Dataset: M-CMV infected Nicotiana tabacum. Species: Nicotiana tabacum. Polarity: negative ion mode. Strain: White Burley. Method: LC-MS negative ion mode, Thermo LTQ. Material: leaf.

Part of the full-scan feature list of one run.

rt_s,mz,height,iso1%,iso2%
33,191.0,2.0e5,6,2
33,173.0,2.7e4,-,-
35,274.0,2.0e4,-,-
35,357.1,7.2e3,-,-
35,232.9,6.0e3,-,-
36,132.9,3.7e6,4,-
36,194.9,2.1e5,2,8
36,230.9,1.2e5,-,-
36,266.8,7.3e4,11,-
36,115.1,5.0e4,8,-
36,117.2,1.8e4,-,-
36,266.2,1.4e4,-,-
36,275.0,7.0e4,10,6
36,103.0,3.9e4,7,-
36,144.9,2.4e4,-,-
36,292.7,9.7e3,-,-
36,259.0,8.6e3,-,-
36,305.0,5.2e3,-,-
37,274.2,2.9e4,-,-
37,288.9,1.4e4,30,-
37,95.1,7.4e3,-,-
37,351.0,6.6e3,-,-
37,356.9,5.6e3,-,-
37,143.0,5.3e3,-,-
37,412.9,4.8e3,-,-
37,97.0,2.6e5,4,29
37,191.0,1.9e5,7,4
37,146.0,1.9e5,12,-
37,135.0,6.4e4,-,-
37,209.0,6.0e4,-,-
37,333.0,1.3e4,28,24
37,307.0,9.2e3,-,-
37,253.0,6.0e3,-,-
37,325.1,6.0e3,-,-
37,314.9,5.6e3,-,-
37,347.0,5.5e3,-,-
37,399.8,5.3e3,-,-
37,419.0,4.8e3,-,-
37,81.0,4.4e4,-,-
37,105.0,2.4e4,-,-
37,83.1,1.4e4,-,-
37,186.1,8.1e3,-,-
37,119.0,6.9e3,-,-
37,201.1,6.6e3,-,-
37,254.0,6.2e3,-,-
37,204.1,5.9e3,-,-
37,175.0,5.7e3,-,-
37,530.8,5.4e3,-,-
37,271.0,5.4e3,-,-
37,500.5,5.2e3,-,-
37,348.1,5.1e3,-,-
37,345.9,4.9e3,-,-
37,290.9,4.8e3,-,-
37,389.0,4.7e3,-,-
38,182.9,7.4e3,-,-
38,222.9,6.6e3,-,-
38,310.9,5.3e3,-,-
38,137.0,5.3e3,-,-
38,210.0,1.4e5,17,16
38,226.0,2.1e4,25,-
38,108.0,2.1e4,-,-
38,136.0,2.0e4,-,-
38,138.0,1.3e4,-,-
38,236.9,9.3e3,-,-
38,120.0,9.2e3,-,-
38,181.0,7.6e3,-,-
38,238.9,7.2e3,-,-
38,235.9,6.1e3,-,-
39,125.0,2.2e5,3,1
39,131.0,7.2e4,-,-
39,130.0,1.1e4,-,-
39,366.9,9.3e3,-,-
39,162.9,2.9e5,4,14
39,162.0,1.2e5,-,-
39,263.8,5.5e4,14,23
39,262.8,3.8e4,-,-
39,261.8,2.5e4,-,-
39,363.8,2.3e4,-,-
39,364.8,2.2e4,-,-
39,465.8,2.0e4,27,-
39,362.8,1.5e4,-,-
39,464.7,1.4e4,-,-
39,566.6,1.4e4,31,-
39,361.8,1.1e4,-,-
39,565.6,9.9e3,-,-
39,667.8,9.4e3,41,-
39,768.6,8.2e3,-,-
39,467.9,8.1e3,-,-
39,568.7,7.9e3,25,-
39,502.7,7.4e3,-,-
39,501.7,7.2e3,-,-
39,463.8,6.7e3,-,-
39,666.8,6.6e3,-,-
39,869.5,5.9e3,-,-
39,770.7,5.2e3,58,-
39,970.6,4.9e3,-,-
39,603.7,4.7e3,51,-
40,124.0,3.2e5,-,-
40,260.8,1.7e4,-,-
40,360.9,9.0e3,-,-
